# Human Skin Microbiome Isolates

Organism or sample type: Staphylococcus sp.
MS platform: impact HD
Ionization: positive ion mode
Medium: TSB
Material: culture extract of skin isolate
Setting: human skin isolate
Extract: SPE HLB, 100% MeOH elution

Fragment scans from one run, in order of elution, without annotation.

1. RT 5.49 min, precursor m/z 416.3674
Mass	Relative intensity
283.2501	2406
284.2523	530
297.2663	10000
298.2702	2981
416.3633	751

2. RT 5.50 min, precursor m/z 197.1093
Mass	Relative intensity
70.0297	4460
72.0461	1611
91.0236	552
98.0291	5483
100.0460	1186
124.0847	3386
137.0475	858
141.1154	1126
153.0415	932
154.0498	10000
155.0518	612
169.1089	1066
170.1164	492
197.1089	3579

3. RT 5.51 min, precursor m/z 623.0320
Mass	Relative intensity
289.9308	816
331.9433	1215
351.9515	938
373.9560	605
393.9632	2203
413.9700	1436
415.9680	1414
455.9830	2079
475.9901	2283
477.9856	3637
540.0045	10000
541.0064	982
558.0144	3081
623.0311	8297

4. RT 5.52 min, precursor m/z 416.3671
Mass	Relative intensity
283.2507	7896
284.2536	1940
297.2675	10000
298.2702	2957
416.3683	961

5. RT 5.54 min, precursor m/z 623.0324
Mass	Relative intensity
289.9308	631
331.9432	1214
351.9511	823
393.9627	2148
413.9715	1643
415.9666	1354
455.9829	2168
457.9794	697
475.9900	2484
477.9843	4174
540.0038	10000
541.0066	889
558.0142	3075
623.0319	8965

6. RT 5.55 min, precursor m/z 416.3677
Mass	Relative intensity
283.2506	10000
284.2540	2316
285.2572	487
297.2669	9375
298.2709	2455
299.2703	304
416.3664	1078

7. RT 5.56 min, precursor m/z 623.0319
Mass	Relative intensity
289.9301	629
331.9443	1086
351.9507	748
393.9638	2371
413.9709	1474
415.9660	1432
455.9825	1764
457.9777	504
475.9897	2150
477.9849	3689
540.0037	10000
541.0059	875
558.0153	3274
623.0314	8295

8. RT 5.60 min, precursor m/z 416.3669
Mass	Relative intensity
70.0296	437
88.0440	358
114.0640	1323
132.0762	8003
133.0784	869
150.0879	570
283.2505	5898
284.2541	1726
297.2648	1425
311.2833	10000
312.2867	2100
416.3681	2795

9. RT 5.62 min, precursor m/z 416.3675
Mass	Relative intensity
88.0439	689
114.0634	1011
132.0760	8262
133.0784	839
150.0883	707
283.2510	1343
297.2662	444
311.2836	10000
312.2874	2329
313.2890	456
416.3666	2178

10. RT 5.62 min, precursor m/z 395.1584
Mass	Relative intensity
395.1573	10000

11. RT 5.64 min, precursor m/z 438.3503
Mass	Relative intensity
70.0287	197
114.0632	457
132.0756	5161
133.0799	519
183.1328	290
229.1386	415
395.1573	4333
396.1576	734
397.1600	361
398.2383	203
413.1802	160
438.3495	10000

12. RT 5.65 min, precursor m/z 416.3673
Mass	Relative intensity
88.0436	480
114.0635	1344
132.0756	9062
133.0795	788
150.0892	1066
283.2523	575
311.2831	10000
312.2878	2861
313.2928	315
416.3658	2126

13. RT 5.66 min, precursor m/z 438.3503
Mass	Relative intensity
114.0628	426
132.0761	4163
211.1238	402
229.1373	1101
299.2452	378
309.2678	852
323.2849	442
326.1911	406
395.1574	6860
396.1620	1788
397.1558	940
398.2362	739
413.1736	575
438.3493	10000

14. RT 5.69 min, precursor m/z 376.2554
Mass	Relative intensity
86.0274	1470
91.0231	584
117.0424	2710
118.0448	515
119.0579	7896
120.0605	637
131.0590	2039
145.0768	10000
146.0803	1854
157.0776	836
159.0935	5586
160.0959	749
185.1108	1379
376.2533	1059

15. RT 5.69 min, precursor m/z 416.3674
Mass	Relative intensity
114.0624	933
132.0756	8320
150.0881	828
283.2517	357
311.2831	10000
312.2873	2983
313.2877	336
416.3665	2385

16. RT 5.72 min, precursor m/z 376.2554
Mass	Relative intensity
86.0276	1675
117.0421	3088
118.0479	594
119.0579	6870
120.0619	1368
129.0432	616
131.0592	1774
145.0765	10000
146.0798	1948
157.0779	618
159.0939	5879
160.0972	1327
185.1120	1093
376.2573	1294

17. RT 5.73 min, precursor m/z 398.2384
Mass	Relative intensity
110.0432	192
283.2542	258
297.2634	404
398.2383	10000

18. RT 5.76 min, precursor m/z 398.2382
Mass	Relative intensity
86.0637	435
148.9900	473
171.0961	506
283.2472	380
297.2645	853
340.3455	363
398.2388	10000

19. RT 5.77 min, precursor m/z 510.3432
Mass	Relative intensity
104.0767	510
136.0535	370
147.0878	400
171.0943	350
211.1264	550
234.0530	1125
235.0599	385
244.1529	1030
256.2489	500
283.2464	710
311.2824	10000
312.2874	2246
338.9432	555
510.3398	660

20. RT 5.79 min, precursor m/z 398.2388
Mass	Relative intensity
311.2824	5957
398.2386	10000

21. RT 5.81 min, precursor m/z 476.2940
Mass	Relative intensity
105.0048	464
195.0645	368
245.0466	330
251.0326	552
281.0368	135
291.1425	125
307.0947	297
363.1607	294
418.2143	413
420.2283	656
421.2365	264
474.2764	2781
474.4150	178
476.2941	10000

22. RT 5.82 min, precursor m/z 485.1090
Mass	Relative intensity
211.0596	754
485.1066	10000

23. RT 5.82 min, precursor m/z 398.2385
Mass	Relative intensity
297.2691	751
311.2836	10000
312.2902	1085
398.2367	7505

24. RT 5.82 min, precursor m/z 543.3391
Mass	Relative intensity
232.1128	361
279.1450	337
321.1675	302
322.1744	336
407.2345	10000
408.2353	2688
409.2440	316
487.2791	606
543.3372	5029

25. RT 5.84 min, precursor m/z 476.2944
Mass	Relative intensity
251.0308	366
307.0977	278
363.1674	161
418.2142	409
419.2180	101
420.2276	716
421.2341	141
474.2790	3130
474.4107	130
476.2943	10000

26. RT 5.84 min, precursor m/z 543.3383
Mass	Relative intensity
322.1797	374
407.2339	10000
408.2392	1885
409.2388	572
487.2752	382
543.3378	4265

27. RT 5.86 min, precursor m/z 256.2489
Mass	Relative intensity
71.0505	159
83.0526	137
88.0446	1107
95.0542	130
96.0500	156
100.0454	203
102.0615	1072
116.0793	522
130.0956	150
130.9743	141
144.1128	194
158.1314	238
186.1638	211
256.2487	10000

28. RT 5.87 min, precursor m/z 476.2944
Mass	Relative intensity
251.0329	457
305.1563	90
307.0964	446
363.1615	371
418.2164	445
419.2202	98
420.2297	608
421.2307	243
474.2784	2957
476.2942	10000

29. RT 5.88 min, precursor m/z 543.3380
Mass	Relative intensity
283.2468	385
311.2881	595
407.2341	10000
408.2370	4001
540.5276	332
543.3399	3477

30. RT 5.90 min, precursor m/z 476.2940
Mass	Relative intensity
174.9919	313
251.0316	4214
252.0354	363
307.0970	2678
308.1049	313
311.3007	304
363.1620	1927
364.1607	363
407.2321	630
418.2136	1394
420.2331	533
474.2783	10000
474.4078	805
476.2957	3225

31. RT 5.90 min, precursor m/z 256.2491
Mass	Relative intensity
88.0436	1042
102.0612	1141
116.0789	346
130.0952	481
130.9749	260
183.0377	295
200.1796	228
256.2491	10000

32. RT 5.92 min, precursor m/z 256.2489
Mass	Relative intensity
88.0435	1086
95.0528	214
102.0611	1273
116.0794	345
121.0725	175
158.1316	305
172.1451	182
186.1669	185
211.0323	239
229.0453	217
256.2484	10000

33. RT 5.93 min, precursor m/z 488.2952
Mass	Relative intensity
229.1302	55
358.1541	80
432.2312	1165
433.2359	311
434.2371	109
485.1214	63
488.2943	10000

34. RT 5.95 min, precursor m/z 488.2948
Mass	Relative intensity
149.0756	77
323.0920	76
358.1542	89
376.1663	51
432.2296	1024
433.2325	244
434.2401	214
435.2438	122
485.2397	62
488.2941	10000

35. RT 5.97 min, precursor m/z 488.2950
Mass	Relative intensity
305.1655	62
311.2845	69
312.2870	54
323.0931	54
376.1619	58
432.2308	773
433.2335	437
434.2408	137
435.2424	67
488.2942	10000

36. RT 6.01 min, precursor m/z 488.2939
Mass	Relative intensity
305.1585	684
311.2826	1251
323.0874	990
432.2249	666
433.2399	765
434.2403	1531
485.2405	765
488.2935	10000

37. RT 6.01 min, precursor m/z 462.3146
Mass	Relative intensity
225.0239	261
333.1604	379
350.1868	1921
459.2986	379
459.3513	333
462.3145	10000

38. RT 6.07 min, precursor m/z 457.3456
Mass	Relative intensity
170.9839	515
171.0416	551
455.2835	508
457.3450	10000

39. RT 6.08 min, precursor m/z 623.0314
Mass	Relative intensity
289.9299	689
331.9444	1156
351.9519	739
393.9633	2145
413.9706	1348
415.9667	1312
455.9829	1854
457.9792	553
475.9907	2054
477.9846	3780
540.0035	10000
541.0070	858
558.0148	2968
623.0316	8316

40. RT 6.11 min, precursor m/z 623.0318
Mass	Relative intensity
289.9314	831
331.9441	1295
351.9502	840
393.9630	2280
413.9708	1443
415.9662	1598
455.9828	2088
457.9783	614
475.9894	2381
477.9854	3730
540.0040	10000
541.0062	924
558.0149	3191
623.0321	8615

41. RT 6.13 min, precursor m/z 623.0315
Mass	Relative intensity
289.9302	693
331.9432	1245
351.9500	1020
393.9626	2354
413.9712	1420
415.9664	1372
455.9822	1667
457.9809	676
475.9879	1994
477.9847	3901
540.0034	10000
541.0072	855
558.0146	3147
623.0311	8798

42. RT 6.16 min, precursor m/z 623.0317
Mass	Relative intensity
289.9308	587
331.9437	1275
351.9499	862
393.9640	2621
413.9699	1477
415.9652	1628
455.9832	2107
457.9776	754
475.9904	2288
477.9852	3821
540.0038	10000
541.0068	959
558.0152	3627
623.0317	8156

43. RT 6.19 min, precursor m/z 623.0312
Mass	Relative intensity
289.9305	625
331.9437	1306
351.9510	970
393.9635	2247
413.9712	1575
415.9674	1260
455.9827	2080
457.9781	608
475.9894	2290
477.9850	3536
540.0040	10000
541.0087	863
558.0146	3199
623.0318	8137

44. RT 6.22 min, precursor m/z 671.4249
Mass	Relative intensity
279.1427	393
283.2510	2365
284.2516	522
311.2838	2009
312.2851	760
360.2050	4102
361.2086	1117
407.2337	4172
408.2366	1252
615.3617	384
668.6214	567
669.4075	369
669.6148	379
671.4246	10000

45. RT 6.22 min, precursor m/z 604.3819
Mass	Relative intensity
279.1429	67
474.2345	61
492.2541	56
546.3039	113
547.3091	51
548.3173	804
549.3215	221
550.3228	51
602.3647	1597
604.3812	10000

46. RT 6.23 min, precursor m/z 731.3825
Mass	Relative intensity
133.0627	365
520.3002	427
521.3070	216
644.0175	253
672.4282	211
675.3150	526
714.3813	613
715.3751	329
716.3671	208
731.3824	10000

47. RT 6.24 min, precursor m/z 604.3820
Mass	Relative intensity
474.2428	86
546.3015	179
548.3183	801
549.3236	345
550.3184	53
602.3660	1615
604.3815	10000

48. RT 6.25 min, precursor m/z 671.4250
Mass	Relative intensity
151.0479	411
283.2500	2839
284.2542	662
311.2831	2445
312.2861	562
360.2057	7417
361.2060	1393
407.2339	6377
408.2365	1801
604.3842	431
615.3675	431
668.6193	695
669.6279	400
671.4260	10000

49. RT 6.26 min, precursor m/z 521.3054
Mass	Relative intensity
171.0390	448
465.2410	1926
466.2389	444
467.2601	709
468.2596	243
518.8410	561
519.3129	1030
521.3054	10000

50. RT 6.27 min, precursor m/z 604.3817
Mass	Relative intensity
474.2413	112
492.2512	77
546.3011	269
547.3055	99
548.3177	875
549.3204	296
602.3657	2371
604.3817	10000

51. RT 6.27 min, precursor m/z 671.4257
Mass	Relative intensity
283.2500	5679
284.2554	1069
311.2827	4849
312.2845	1136
360.2057	8896
361.2121	2026
376.1859	417
407.2331	8540
408.2383	2452
449.2629	519
450.2650	731
668.6191	1592
669.6232	681
671.4269	10000

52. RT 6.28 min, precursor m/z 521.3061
Mass	Relative intensity
211.0788	219
347.1781	214
391.1621	217
465.2422	993
466.2456	452
467.2538	649
518.3422	1083
518.8372	460
521.3052	10000

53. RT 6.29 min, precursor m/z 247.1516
Mass	Relative intensity
70.0310	634
98.0299	400
107.0305	1262
120.0527	2937
124.0597	10000
125.0636	1074
148.0632	2119
154.0503	1819
165.0895	545
189.0905	540

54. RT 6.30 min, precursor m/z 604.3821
Mass	Relative intensity
474.2433	152
546.3030	433
547.3065	127
548.3177	993
549.3205	309
602.3663	3926
604.3820	10000

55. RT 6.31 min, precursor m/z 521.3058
Mass	Relative intensity
80.9146	396
465.2444	1223
467.2482	417
518.3367	1915
518.8395	1145
519.2408	406
521.3057	10000

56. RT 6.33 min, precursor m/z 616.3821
Mass	Relative intensity
331.9433	227
351.9518	154
393.9617	278
413.9679	162
415.9608	179
455.9862	206
457.9786	129
475.9904	215
477.9850	371
540.0043	1227
558.0170	430
560.3168	771
561.3201	274
616.3821	10000

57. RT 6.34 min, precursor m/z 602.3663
Mass	Relative intensity
181.0636	168
277.1302	195
279.1389	215
407.2347	228
472.2172	230
474.2386	165
528.2962	175
535.3148	415
546.3010	1418
547.3040	255
548.3141	440
602.3655	10000

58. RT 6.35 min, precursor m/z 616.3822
Mass	Relative intensity
331.9460	97
393.9633	151
413.9718	113
455.9792	122
475.9903	122
477.9846	175
486.2415	101
504.2556	125
540.0037	506
558.0113	213
560.3185	856
561.3222	285
562.3318	155
616.3818	10000

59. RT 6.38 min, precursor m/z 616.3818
Mass	Relative intensity
331.9456	120
393.9611	168
413.9708	146
415.9688	93
455.9827	211
475.9902	221
477.9846	278
504.2554	86
540.0037	776
558.0175	249
560.3187	933
561.3212	340
562.3358	256
616.3817	10000

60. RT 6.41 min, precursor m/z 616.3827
Mass	Relative intensity
331.9453	513
351.9526	346
393.9630	808
413.9708	403
415.9671	656
455.9847	647
475.9877	840
477.9826	1285
540.0028	4021
558.0151	1249
560.3180	894
561.3177	469
562.3282	530
616.3804	10000

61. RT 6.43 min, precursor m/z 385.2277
Mass	Relative intensity
287.1111	1460
383.2663	630
385.2260	10000

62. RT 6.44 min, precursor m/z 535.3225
Mass	Relative intensity
171.0410	1273
256.2485	181
282.2660	163
311.2903	124
385.2263	977
386.2295	418
479.2568	865
480.2603	183
535.3205	10000

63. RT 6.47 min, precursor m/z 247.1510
Mass	Relative intensity
83.0260	460
98.0299	510
107.0328	527
120.0525	1326
124.0606	10000
148.0633	2446
153.0417	376
154.0488	1004
155.0519	309
165.0923	995

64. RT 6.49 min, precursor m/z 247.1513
Mass	Relative intensity
83.0280	642
98.0282	613
103.0268	607
107.0325	1337
120.0540	2476
121.0578	391
124.0605	10000
125.0633	695
148.0618	2639
153.0456	566
154.0479	1628
165.0923	1547

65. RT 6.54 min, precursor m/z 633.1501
Mass	Relative intensity
223.0449	491
225.0279	199
227.0215	125
286.9913	217
299.0553	277
300.0480	252
301.0474	199
355.0605	283
356.0669	150
357.0566	363
358.0595	116
360.0187	152
373.0835	128
633.1494	10000

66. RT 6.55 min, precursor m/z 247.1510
Mass	Relative intensity
83.0267	384
98.0299	768
107.0316	529
120.0533	1443
124.0598	10000
125.0634	318
148.0619	1466
154.0510	1138
165.0908	481

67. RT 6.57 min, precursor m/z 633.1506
Mass	Relative intensity
73.0128	211
223.0477	430
225.0390	154
226.0275	185
286.9920	174
299.0513	199
300.0533	135
301.0485	192
355.0587	199
356.0598	214
357.0599	438
358.0659	140
361.0195	150
633.1502	10000

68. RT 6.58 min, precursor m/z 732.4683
Mass	Relative intensity
674.3845	202
676.4058	504
677.4083	173
730.4554	2491
732.4681	10000

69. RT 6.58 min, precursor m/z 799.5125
Mass	Relative intensity
151.0505	421
279.1446	1177
360.2064	175
407.2346	4617
408.2370	1191
409.2365	223
488.2952	2961
489.2970	767
490.3020	244
663.4099	1860
664.4174	547
743.4427	172
796.5323	174
799.5103	10000

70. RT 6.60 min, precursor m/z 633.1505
Mass	Relative intensity
223.0461	460
225.0391	176
266.9813	145
284.9974	252
286.9930	161
299.0476	310
300.0493	276
301.0470	144
330.1248	150
355.0674	208
356.0602	331
357.0585	796
361.0198	200
633.1501	10000

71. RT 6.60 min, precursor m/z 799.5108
Mass	Relative intensity
151.0486	524
219.1040	364
279.1429	1113
360.2062	338
407.2329	3894
408.2380	1429
409.2449	296
488.2938	3350
489.2964	661
490.3001	373
663.4085	1831
664.4114	518
732.4655	238
799.5117	10000

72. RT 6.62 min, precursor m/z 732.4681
Mass	Relative intensity
674.3885	232
676.4049	674
677.4100	255
730.4526	3630
732.4680	10000

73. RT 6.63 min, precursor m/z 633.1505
Mass	Relative intensity
175.0544	592
194.9823	640
203.0500	831
221.0640	437
267.0788	508
277.1323	1262
278.1336	837
284.1178	795
302.1245	556
305.1247	921
356.0564	395
633.1501	10000

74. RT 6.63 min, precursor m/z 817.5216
Mass	Relative intensity
279.1436	86
408.2406	117
523.4675	109
645.4137	126
651.4122	91
761.4594	218
762.4546	112
813.5393	97
814.5320	260
815.5087	128
817.5221	10000

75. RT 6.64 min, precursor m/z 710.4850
Mass	Relative intensity
256.1206	3684
284.1161	9780
286.1298	5708
302.1268	8564
312.1113	3955
330.1230	10000
331.1273	3643
348.1364	6226
358.1898	3560
374.1164	4824
376.1300	8350
386.1890	8071
708.4638	7275
708.9684	5396

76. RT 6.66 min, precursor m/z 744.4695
Mass	Relative intensity
194.9836	98
632.3356	58
688.4036	467
689.4025	163
690.4161	159
744.4683	10000

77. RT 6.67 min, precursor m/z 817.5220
Mass	Relative intensity
283.0075	189
407.2333	229
437.1866	248
649.3798	162
651.4066	220
664.4316	158
761.4550	311
813.5284	248
814.5358	554
815.5372	339
817.5213	10000

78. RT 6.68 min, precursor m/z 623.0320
Mass	Relative intensity
289.9311	723
331.9441	1087
351.9494	807
393.9633	2031
413.9709	1331
415.9680	981
455.9823	1867
475.9902	1912
477.9851	4016
540.0037	10000
541.0057	885
558.0147	3076
620.4111	871
623.0311	9307

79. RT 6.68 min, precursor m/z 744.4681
Mass	Relative intensity
194.9812	80
614.3297	62
632.3340	64
688.4022	572
689.4097	232
690.4119	96
744.4686	10000

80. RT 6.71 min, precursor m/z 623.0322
Mass	Relative intensity
331.9437	1286
351.9516	828
393.9630	2360
413.9706	1383
415.9663	1286
455.9823	1959
475.9896	2223
477.9850	3689
540.0028	10000
541.0042	1003
558.0143	3480
620.4081	1248
620.9098	889
623.0312	9502

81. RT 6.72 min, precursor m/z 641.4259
Mass	Relative intensity
187.0554	3604
215.0520	7349
217.0669	3154
219.0475	8032
233.0644	9556
235.0803	4089
243.0490	3965
261.0610	8462
263.0773	9067
275.1149	4175
279.0732	7998
289.1302	7935
307.0695	9619
317.1276	10000

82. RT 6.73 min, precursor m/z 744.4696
Mass	Relative intensity
194.9829	71
614.3297	81
688.4033	674
689.4108	183
690.4198	137
691.4205	57
744.4681	10000

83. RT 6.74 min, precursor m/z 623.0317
Mass	Relative intensity
289.9310	548
290.9151	526
331.9439	1247
351.9522	942
393.9629	2321
413.9698	1492
415.9664	1546
455.9828	2020
475.9896	2336
477.9857	3770
540.0039	10000
541.0062	949
558.0153	3422
623.0309	9115

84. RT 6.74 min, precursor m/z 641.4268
Mass	Relative intensity
187.0549	3928
215.0524	7285
219.0479	3713
233.0642	6855
235.0810	2935
243.0498	3174
261.0611	6255
263.0770	5479
275.1143	3154
279.0730	4946
289.1313	10000
307.0693	5439
317.1270	9126
391.2033	3313

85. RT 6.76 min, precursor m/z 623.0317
Mass	Relative intensity
289.9308	688
331.9435	1328
351.9510	868
393.9638	2571
413.9699	1271
415.9666	1417
455.9825	1851
457.9769	663
475.9883	2180
477.9847	3775
540.0040	10000
541.0077	901
558.0151	3216
623.0319	9042

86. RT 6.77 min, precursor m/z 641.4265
Mass	Relative intensity
187.0546	3403
215.0522	8130
233.0653	5903
235.0797	2277
243.0494	3032
261.0616	5332
263.0776	4551
279.0732	2915
289.1314	10000
290.1357	2725
307.0704	4751
317.1267	8267
363.2068	2544
391.2035	3477

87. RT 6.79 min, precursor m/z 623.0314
Mass	Relative intensity
289.9310	582
331.9437	1174
351.9493	777
393.9644	2207
413.9702	1362
415.9663	1150
455.9823	1565
457.9772	520
475.9886	1968
477.9853	3368
540.0038	10000
541.0048	898
558.0153	3061
623.0316	9067

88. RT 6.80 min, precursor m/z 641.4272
Mass	Relative intensity
187.0543	3491
215.0521	9536
217.0674	3308
233.0641	3689
235.0793	2111
243.0485	4048
261.0635	3047
261.1354	2812
275.1139	2698
283.2505	4348
289.1306	10000
307.0675	3242
317.1268	6436
391.2037	3047

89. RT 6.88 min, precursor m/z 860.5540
Mass	Relative intensity
802.4777	105
804.4898	313
805.4960	111
858.5394	2551
860.5530	10000

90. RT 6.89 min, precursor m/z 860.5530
Mass	Relative intensity
802.4849	119
804.4868	330
805.4935	123
858.5385	2329
860.5538	10000

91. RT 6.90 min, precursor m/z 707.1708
Mass	Relative intensity
223.0468	126
284.9975	160
285.9998	155
287.0012	182
299.0492	251
300.0510	219
301.0520	239
355.0581	389
356.0630	261
357.0593	716
359.0185	247
360.0244	148
361.0181	299
707.1697	10000
